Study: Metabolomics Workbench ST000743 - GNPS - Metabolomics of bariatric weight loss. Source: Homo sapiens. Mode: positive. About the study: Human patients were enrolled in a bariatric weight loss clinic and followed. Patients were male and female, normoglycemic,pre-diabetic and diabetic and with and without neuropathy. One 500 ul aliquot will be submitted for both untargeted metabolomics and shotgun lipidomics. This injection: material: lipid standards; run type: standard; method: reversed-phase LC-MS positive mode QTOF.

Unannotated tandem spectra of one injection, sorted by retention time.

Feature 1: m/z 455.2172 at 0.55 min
**Big peaks (> 33 %)** 455.2149
**Mid-size peaks (8–33 %)** 69.0462 / 395.1878
**Small peaks (≤ 8 %)** 59.0630 / 91.0570 / 387.1689 / 387.1909 / 392.9324 / 392.9590

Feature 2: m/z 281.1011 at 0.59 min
**Big peaks (> 33 %)** 149.0235 / 150.0261 / 151.0289
**Mid-size peaks (8–33 %)** 135.0824 / 207.0911 / 281.0995
**Small peaks (≤ 8 %)** 91.0573 / 107.0863 / 119.0496 / 121.0283 / 122.0335 / 205.0850 / 206.0920 / 223.1302 / 263.1627 / 264.1604

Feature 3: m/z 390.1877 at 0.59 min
**Big peaks (> 33 %)** 390.1901
**Mid-size peaks (8–33 %)** 105.0705 / 106.0744 / 107.0742 / 349.0529 / 373.2382 / 373.2668
**Small peaks (≤ 8 %)** 79.0602 / 88.1142 / 113.0609 / 119.0496 / 121.0670 / 129.0534 / 242.2416 / 348.9874 / 355.2654 / 355.2902 / 373.1169 / 373.1755 / 373.3282

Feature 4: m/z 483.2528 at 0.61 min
**Big peaks (> 33 %)** 97.0773 / 483.2501
**Mid-size peaks (8–33 %)** 69.0466 / 415.2106
**Small peaks (≤ 8 %)** 119.0847 / 135.0785 / 182.9490 / 281.1308 / 378.9629 / 387.1803 / 420.8990 / 422.9501 / 422.9806 / 423.2242 / 425.1198

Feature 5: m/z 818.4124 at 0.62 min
**Big peaks (> 33 %)** 415.2113 / 432.2376 / 818.4063
**Mid-size peaks (8–33 %)** 119.0854 / 387.1786 / 404.2074
**Small peaks (≤ 8 %)** 135.0799 / 267.1225 / 281.1367

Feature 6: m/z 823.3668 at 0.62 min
**Big peaks (> 33 %)** 437.1938 / 823.3654
**Mid-size peaks (8–33 %)** 409.1622

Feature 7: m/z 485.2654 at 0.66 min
**Big peaks (> 33 %)** 485.2628
**Mid-size peaks (8–33 %)** 71.0625
**Small peaks (≤ 8 %)** 99.0937 / 185.0099 / 245.0421 / 425.1371

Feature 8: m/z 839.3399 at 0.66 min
**Big peaks (> 33 %)** 453.1666
**Mid-size peaks (8–33 %)** 425.1335 / 839.3414

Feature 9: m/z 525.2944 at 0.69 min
**Big peaks (> 33 %)** 111.0917 / 525.2921
**Mid-size peaks (8–33 %)** 301.1384 / 415.2097
**Small peaks (≤ 8 %)** 111.0541 / 119.0845 / 139.1226 / 316.9292 / 420.8788 / 420.8933 / 437.1994 / 464.9382

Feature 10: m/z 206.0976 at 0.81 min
**Big peaks (> 33 %)** 149.0274 / 150.0253 / 164.9606
**Mid-size peaks (8–33 %)** 91.0532 / 146.9153 / 171.0981 / 171.1202 / 188.1104
**Small peaks (≤ 8 %)** 143.0643

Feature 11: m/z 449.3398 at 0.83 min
**Big peaks (> 33 %)** 59.0621 / 449.3412
**Mid-size peaks (8–33 %)** 88.1092 / 388.9191
**Small peaks (≤ 8 %)** 96.0838 / 119.0823 / 344.9766

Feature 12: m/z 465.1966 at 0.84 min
**Big peaks (> 33 %)** 59.0621 / 301.1389
**Mid-size peaks (8–33 %)** 186.9936 / 223.0596 / 279.1401 / 338.9540 / 362.9201 / 402.9236 / 405.0044 / 448.0864
**Small peaks (≤ 8 %)** 181.0161 / 256.9974 / 432.0975 / 448.1111

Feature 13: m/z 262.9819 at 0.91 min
**Big peaks (> 33 %)** 104.9912 / 143.0564 / 262.9848
**Mid-size peaks (8–33 %)** 82.9992 / 98.9760 / 101.0080 / 143.0147 / 161.0302 / 162.0089 / 203.0387 / 203.0854 / 203.1183 / 219.0934
**Small peaks (≤ 8 %)** 102.9679 / 132.1344 / 133.0706 / 161.9952 / 180.9753 / 203.0729 / 204.9447

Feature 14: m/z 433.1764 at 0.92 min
**Big peaks (> 33 %)** 119.0847 / 416.2210 / 433.1805
**Mid-size peaks (8–33 %)** 120.0889 / 135.0789
**Small peaks (≤ 8 %)** 108.0859 / 136.0823 / 281.1375 / 282.1454 / 319.2939 / 392.1111 / 415.2083

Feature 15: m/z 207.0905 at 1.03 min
**Big peaks (> 33 %)** 107.0846 / 109.0802 / 118.0818 / 133.0804 / 149.1056 / 151.0258 / 159.0884 / 165.9544 / 188.9584 / 190.1192 / 190.9991
**Mid-size peaks (8–33 %)** 91.0560 / 105.0721 / 137.0961 / 151.0349 / 189.1010

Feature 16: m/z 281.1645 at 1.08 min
**Big peaks (> 33 %)** 149.0222 / 150.0265 / 151.0279 / 281.1651
**Mid-size peaks (8–33 %)** 206.0876 / 207.0907
**Small peaks (≤ 8 %)** 57.0734 / 93.0353 / 121.0278 / 122.0310 / 123.0328 / 158.9034 / 205.0836 / 239.1462

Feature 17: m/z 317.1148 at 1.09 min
**Big peaks (> 33 %)** 256.9633 / 317.1142
**Small peaks (≤ 8 %)** 59.0621 / 88.1126 / 98.9768 / 154.9353 / 181.0800 / 196.9201 / 196.9466 / 214.9539 / 254.9846 / 257.0883 / 257.2461 / 258.2449 / 274.9799 / 281.1745 / 281.2502 / 282.1611 / 298.9485 / 299.2732 / 300.2646 / 300.2837

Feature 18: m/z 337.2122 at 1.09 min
**Big peaks (> 33 %)** 59.0626 / 337.2101
**Small peaks (≤ 8 %)** 279.0930

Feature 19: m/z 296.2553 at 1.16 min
**Big peaks (> 33 %)** 149.0228
**Mid-size peaks (8–33 %)** 205.0851 / 279.1586
**Small peaks (≤ 8 %)** 121.0274 / 296.2557

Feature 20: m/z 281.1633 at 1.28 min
**Big peaks (> 33 %)** 149.0231 / 150.0266 / 151.0281
**Mid-size peaks (8–33 %)** 207.0909 / 281.1654
**Small peaks (≤ 8 %)** 121.0293 / 122.0290 / 123.0333 / 205.0824 / 206.0865

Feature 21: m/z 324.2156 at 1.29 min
**Big peaks (> 33 %)** 149.0228 / 324.2142
**Mid-size peaks (8–33 %)** 205.0893 / 279.1595 / 289.1718
**Small peaks (≤ 8 %)** 101.0569 / 289.2195 / 307.2273

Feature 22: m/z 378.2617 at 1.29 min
**Big peaks (> 33 %)** 100.1121 / 256.9617 / 378.2655
**Mid-size peaks (8–33 %)** 83.0880 / 217.0681 / 257.9618 / 257.9846 / 262.0471 / 279.0991 / 318.0327
**Small peaks (≤ 8 %)** 59.0629 / 343.2917

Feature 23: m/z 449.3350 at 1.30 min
**Big peaks (> 33 %)** 59.0625 / 449.3410
**Small peaks (≤ 8 %)** 59.0916 / 171.1550 / 238.9452 / 342.9048 / 352.9853

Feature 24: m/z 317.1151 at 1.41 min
**Big peaks (> 33 %)** 256.9648 / 317.1165
**Mid-size peaks (8–33 %)** 59.0644 / 98.9793
**Small peaks (≤ 8 %)** 257.2612 / 257.9612 / 258.2585 / 300.2516

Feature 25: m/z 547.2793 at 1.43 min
**Big peaks (> 33 %)** 547.2795
**Mid-size peaks (8–33 %)** 59.0627 / 530.3764
**Small peaks (≤ 8 %)** 89.0620 / 119.0859 / 121.0645 / 133.0883 / 177.1118 / 221.1395 / 248.2081 / 291.2428 / 292.2348 / 404.2346 / 530.2780

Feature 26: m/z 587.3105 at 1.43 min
**Big peaks (> 33 %)** 327.2891 / 587.3149
**Mid-size peaks (8–33 %)** 551.3011 / 569.3041
**Small peaks (≤ 8 %)** 59.0627

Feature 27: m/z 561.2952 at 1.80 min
**Big peaks (> 33 %)** 561.2953
**Mid-size peaks (8–33 %)** 59.0625
**Small peaks (≤ 8 %)** 267.9557 / 283.0981 / 283.2191 / 301.1442 / 378.9231 / 438.9457 / 440.9704 / 456.9172 / 457.2535 / 460.1855 / 483.8785 / 501.0987 / 501.1524 / 503.2273 / 503.3571 / 520.1899 / 525.8902 / 532.3262 / 544.3298 / 544.3949

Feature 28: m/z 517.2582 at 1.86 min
**Big peaks (> 33 %)** 517.2573
**Mid-size peaks (8–33 %)** 119.0849 / 458.2950
**Small peaks (≤ 8 %)** 59.0622 / 105.0715 / 119.0471 / 133.0656 / 223.1435 / 243.1055 / 263.1215 / 293.1082 / 307.1240 / 327.2918 / 328.2960 / 383.1927 / 396.9259 / 397.1673 / 397.2025 / 411.2118 / 412.8898 / 456.9432 / 457.1995

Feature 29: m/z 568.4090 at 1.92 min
**Big peaks (> 33 %)** 510.3539
**Mid-size peaks (8–33 %)** 184.0728 / 568.4066
**Small peaks (≤ 8 %)** 104.1071 / 492.3434

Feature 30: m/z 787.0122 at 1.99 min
**Big peaks (> 33 %)** 532.3361
**Mid-size peaks (8–33 %)** 473.2639 / 787.0098
**Small peaks (≤ 8 %)** 533.3405

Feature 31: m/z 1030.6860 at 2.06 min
**Big peaks (> 33 %)** 1030.6877
**Mid-size peaks (8–33 %)** 1019.7036
**Small peaks (≤ 8 %)** 104.1078 / 510.3559 / 532.3384 / 776.0196 / 1020.7130 / 1027.3914

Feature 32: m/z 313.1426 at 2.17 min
**Big peaks (> 33 %)** 91.0556 / 149.0229 / 205.0859 / 313.1465
**Mid-size peaks (8–33 %)** 295.1940
**Small peaks (≤ 8 %)** 121.0279 / 187.0311 / 239.0717 / 255.1514 / 296.1845

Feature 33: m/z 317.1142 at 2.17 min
**Big peaks (> 33 %)** 256.9640 / 317.1189
**Small peaks (≤ 8 %)** 59.0608 / 98.9765 / 107.0935 / 187.1083 / 197.0504 / 214.9518 / 257.9671 / 275.1566 / 298.8851 / 298.9766 / 299.1499 / 300.1572

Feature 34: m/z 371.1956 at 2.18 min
**Big peaks (> 33 %)** 59.0629 / 129.0533 / 268.9760 / 371.1967
**Mid-size peaks (8–33 %)** 285.1718 / 353.2738
**Small peaks (≤ 8 %)** 88.1115 / 101.0617 / 102.1287 / 111.0437 / 194.9627 / 259.1882 / 308.9546 / 309.8633

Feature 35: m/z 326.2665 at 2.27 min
**Big peaks (> 33 %)** 285.1669 / 308.2580 / 309.2341 / 326.2696
**Mid-size peaks (8–33 %)** 88.1148 / 155.0307 / 229.1003
**Small peaks (≤ 8 %)** 59.0550 / 89.1131 / 98.9798 / 117.0865 / 163.1636 / 181.0108 / 225.0852 / 229.1681 / 264.2616 / 264.2746 / 267.1631 / 281.1641 / 285.1971 / 309.1732 / 309.1872

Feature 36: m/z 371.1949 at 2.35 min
**Big peaks (> 33 %)** 59.0629 / 371.1909
**Mid-size peaks (8–33 %)** 129.0548 / 147.0697 / 259.1927 / 268.9772 / 354.2997 / 354.3752
**Small peaks (≤ 8 %)** 57.0704 / 93.0698 / 166.9466 / 190.9884 / 241.1768 / 244.9644 / 266.9357 / 266.9980 / 292.8619 / 311.2312 / 352.9554 / 353.3094 / 354.3953 / 355.0652

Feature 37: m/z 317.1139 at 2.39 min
**Big peaks (> 33 %)** 256.9643 / 317.1147
**Small peaks (≤ 8 %)** 59.0625 / 88.1114 / 98.9773 / 128.9550 / 136.9320 / 194.9843 / 196.9278 / 214.9586 / 234.1362 / 257.2580 / 257.9642 / 258.1347 / 258.2480 / 274.9768 / 282.2083 / 282.2470 / 298.9409 / 299.1606 / 300.1917 / 300.2649

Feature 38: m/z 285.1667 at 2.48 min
**Big peaks (> 33 %)** 285.1675
**Mid-size peaks (8–33 %)** 155.0296 / 181.0161 / 229.1061
**Small peaks (≤ 8 %)** 98.9776 / 128.9555 / 142.0863 / 165.0025 / 173.0469 / 180.9812 / 183.9511 / 184.0885 / 201.1200 / 209.1233 / 212.1357 / 225.0525 / 228.1732 / 243.1332 / 243.1713 / 267.1840 / 268.1465 / 268.1678

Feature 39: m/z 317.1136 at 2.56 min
**Big peaks (> 33 %)** 256.9659 / 317.1142
**Small peaks (≤ 8 %)** 59.0602 / 98.9762 / 154.9264 / 282.2435 / 300.2176

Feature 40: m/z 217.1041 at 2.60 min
**Big peaks (> 33 %)** 217.1041
**Mid-size peaks (8–33 %)** 98.9765 / 157.0173 / 158.0119
**Small peaks (≤ 8 %)** 59.0659 / 71.9538 / 97.9908 / 132.9901 / 155.0667 / 156.9345 / 156.9800 / 157.0964 / 173.0794 / 175.1088 / 175.9775 / 182.1326 / 199.0343 / 199.1014 / 199.1258 / 200.0859 / 200.1012 / 200.1386

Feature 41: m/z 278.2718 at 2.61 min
**Big peaks (> 33 %)** 149.0229 / 158.0116
**Mid-size peaks (8–33 %)** 98.9751 / 205.0856 / 261.2427
**Small peaks (≤ 8 %)** 115.0803 / 121.0331 / 159.0069 / 195.0715 / 218.0320 / 218.0662 / 219.0198 / 243.1174 / 260.1757 / 261.0933

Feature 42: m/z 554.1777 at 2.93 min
**Big peaks (> 33 %)** 355.0695 / 371.1011 / 554.1768
**Mid-size peaks (8–33 %)** 223.0633 / 267.0003 / 281.0507 / 537.1499
**Small peaks (≤ 8 %)** 207.0307 / 297.0828 / 519.1364

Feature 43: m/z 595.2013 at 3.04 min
**Big peaks (> 33 %)** 595.2053
**Mid-size peaks (8–33 %)** 59.0632 / 317.1146
**Small peaks (≤ 8 %)** 256.9664 / 301.1471 / 317.1825 / 535.1144 / 535.1999

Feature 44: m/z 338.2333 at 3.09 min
**Big peaks (> 33 %)** 59.0621
**Mid-size peaks (8–33 %)** 60.0657 / 60.0829
**Small peaks (≤ 8 %)** 149.0226 / 279.1562

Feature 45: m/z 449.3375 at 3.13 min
**Big peaks (> 33 %)** 59.0627 / 367.2812 / 449.3359
**Mid-size peaks (8–33 %)** 389.2627
**Small peaks (≤ 8 %)** 104.9928 / 315.2265 / 375.2404

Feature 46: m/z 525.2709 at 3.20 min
**Big peaks (> 33 %)** 465.2482 / 525.2740
**Mid-size peaks (8–33 %)** 391.2115
**Small peaks (≤ 8 %)** 213.0025 / 367.2840

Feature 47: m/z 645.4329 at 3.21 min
**Big peaks (> 33 %)** 301.1407
**Mid-size peaks (8–33 %)** 367.2837 / 645.4373

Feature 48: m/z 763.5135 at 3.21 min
**Big peaks (> 33 %)** 763.5129
**Mid-size peaks (8–33 %)** 309.2092 / 653.5087 / 727.5344
**Small peaks (≤ 8 %)** 365.2523 / 383.2456 / 401.2442 / 401.2637 / 419.2244 / 419.2791 / 475.2983 / 616.4200 / 635.4952 / 635.5239 / 653.4892 / 690.4510 / 690.4772 / 703.2580 / 703.4714 / 703.5331 / 727.5583 / 727.5823

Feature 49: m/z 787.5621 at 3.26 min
**Big peaks (> 33 %)** 443.2683 / 787.5615
**Mid-size peaks (8–33 %)** 309.2102 / 727.5412
**Small peaks (≤ 8 %)** 383.2473 / 397.2975 / 401.2599 / 635.4762 / 635.4996 / 653.5040 / 695.5298 / 785.0485

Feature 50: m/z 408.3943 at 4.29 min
**Big peaks (> 33 %)** 149.0234 / 391.2840
**Mid-size peaks (8–33 %)** 167.0337 / 279.1592
**Small peaks (≤ 8 %)** 57.0723 / 71.0873 / 113.1326 / 261.1489 / 408.3948

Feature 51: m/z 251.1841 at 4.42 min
**Big peaks (> 33 %)** 149.0231 / 251.1849
**Mid-size peaks (8–33 %)** 121.0297 / 177.0535 / 205.0858 / 233.1158
**Small peaks (≤ 8 %)** 59.0509 / 59.0636 / 65.0384 / 77.0399 / 102.1310 / 128.9559 / 139.0451 / 149.0583 / 163.1190 / 175.1352 / 191.0193 / 193.1496 / 205.1185 / 205.1454 / 216.1025 / 233.1779

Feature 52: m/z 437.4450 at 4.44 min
**Big peaks (> 33 %)** 88.1124 / 377.1265 / 437.4441
**Mid-size peaks (8–33 %)** 149.0231 / 217.0528 / 261.0438 / 350.3449 / 392.2841 / 420.3211
**Small peaks (≤ 8 %)** 150.0245 / 160.9898 / 167.0335 / 172.0373 / 235.0630 / 256.9606 / 279.0538 / 321.0681 / 377.2908 / 377.3241 / 378.1261 / 395.1363 / 396.2891

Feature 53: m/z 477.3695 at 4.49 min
**Big peaks (> 33 %)** 477.3682
**Mid-size peaks (8–33 %)** 59.0630
**Small peaks (≤ 8 %)** 86.0741 / 86.1000 / 87.0720 / 88.1140 / 134.0927 / 149.0263 / 301.1458 / 372.9543 / 372.9938 / 376.2908 / 391.2763 / 436.2752 / 436.3156 / 442.2604 / 442.3762 / 459.2947 / 460.2751 / 460.2917 / 460.3094 / 468.8242

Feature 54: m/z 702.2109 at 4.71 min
**Big peaks (> 33 %)** 355.0700 / 371.1013 / 702.2095
**Mid-size peaks (8–33 %)** 223.0632 / 281.0509 / 341.0179 / 429.0886 / 445.1197 / 667.1741
**Small peaks (≤ 8 %)** 147.0641 / 149.0438 / 207.0314 / 266.9988 / 297.0823 / 315.0934 / 389.1171 / 415.0400 / 463.1334 / 503.1095 / 519.1376 / 651.1462 / 685.1875

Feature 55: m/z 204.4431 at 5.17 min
**Big peaks (> 33 %)** 95.0929 / 102.9696 / 123.0792 / 127.9589 / 149.0198 / 169.0863 / 169.9630 / 186.9953 / 187.0934
**Mid-size peaks (8–33 %)** 93.0751 / 103.1014 / 103.9549 / 151.0761 / 151.1165 / 169.1237 / 186.9888 / 187.1224
**Small peaks (≤ 8 %)** 67.0565 / 103.9638 / 141.0976 / 143.9943 / 144.0502

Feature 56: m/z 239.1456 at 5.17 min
**Big peaks (> 33 %)** 105.0333 / 163.0738
**Mid-size peaks (8–33 %)** 59.0540 / 77.0408 / 88.1122 / 157.0149 / 180.9790
**Small peaks (≤ 8 %)** 59.0640 / 80.9465 / 117.0857 / 133.0827 / 155.0781 / 157.0883 / 157.0945 / 197.0871 / 198.0408 / 209.1086

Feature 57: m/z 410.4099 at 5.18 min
**Big peaks (> 33 %)** 132.1374 / 393.2900 / 410.4070
**Mid-size peaks (8–33 %)** 59.0633 / 149.0222 / 150.0273 / 351.3508
**Small peaks (≤ 8 %)** 71.0910 / 151.0313 / 167.0319 / 168.0370 / 169.0420 / 280.1678 / 281.1569 / 320.2273 / 352.3515 / 393.3230 / 393.3720

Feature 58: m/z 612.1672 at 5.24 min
**Big peaks (> 33 %)** 281.0502 / 297.0818 / 355.0695 / 612.1628
**Mid-size peaks (8–33 %)** 207.0314 / 223.0629 / 299.0653 / 595.1353
**Small peaks (≤ 8 %)** 266.9976 / 371.1077 / 373.0811 / 457.0060 / 487.0587 / 551.9427

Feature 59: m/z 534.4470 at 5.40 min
**Big peaks (> 33 %)** 88.1130 / 534.4513
**Mid-size peaks (8–33 %)** 363.1725 / 414.3256 / 475.2997 / 516.3734 / 517.3381
**Small peaks (≤ 8 %)** 129.0581 / 143.1174 / 144.1142 / 239.1285 / 251.0473 / 256.1734 / 267.2632 / 397.0487 / 413.3258 / 419.2258 / 419.2487 / 439.1247 / 474.2682 / 499.2416 / 517.2476

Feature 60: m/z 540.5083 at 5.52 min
**Big peaks (> 33 %)** 540.5070
**Mid-size peaks (8–33 %)** 59.0629 / 88.1148 / 523.4130
**Small peaks (≤ 8 %)** 60.0579 / 147.0832 / 149.0979 / 165.0900 / 169.9936 / 191.1132 / 193.0911 / 209.1193 / 253.1025 / 261.1078 / 372.9709 / 477.4760 / 480.2558 / 482.4714 / 505.3888 / 507.1132 / 523.3168 / 523.3820

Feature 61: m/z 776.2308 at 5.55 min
**Big peaks (> 33 %)** 776.2274
**Mid-size peaks (8–33 %)** 281.0513 / 341.0156 / 355.0705 / 371.1014 / 429.0851 / 445.1194 / 503.1012 / 741.1901
**Small peaks (≤ 8 %)** 149.0453 / 223.0609 / 267.0022 / 297.0811 / 297.1111 / 315.0894 / 389.1068 / 415.0212 / 415.0539 / 463.1252 / 498.4019 / 519.1382 / 519.1562

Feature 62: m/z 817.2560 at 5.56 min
**Big peaks (> 33 %)** 817.2534
**Small peaks (≤ 8 %)** 59.0618 / 59.0693 / 736.3097

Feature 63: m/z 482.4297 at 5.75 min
**Big peaks (> 33 %)** 482.4315
**Mid-size peaks (8–33 %)** 59.0621 / 441.2936
**Small peaks (≤ 8 %)** 88.1136 / 90.1197 / 132.1369 / 169.9875 / 212.1226 / 264.2795 / 283.1726 / 441.3165 / 447.4266 / 465.3748 / 465.4487
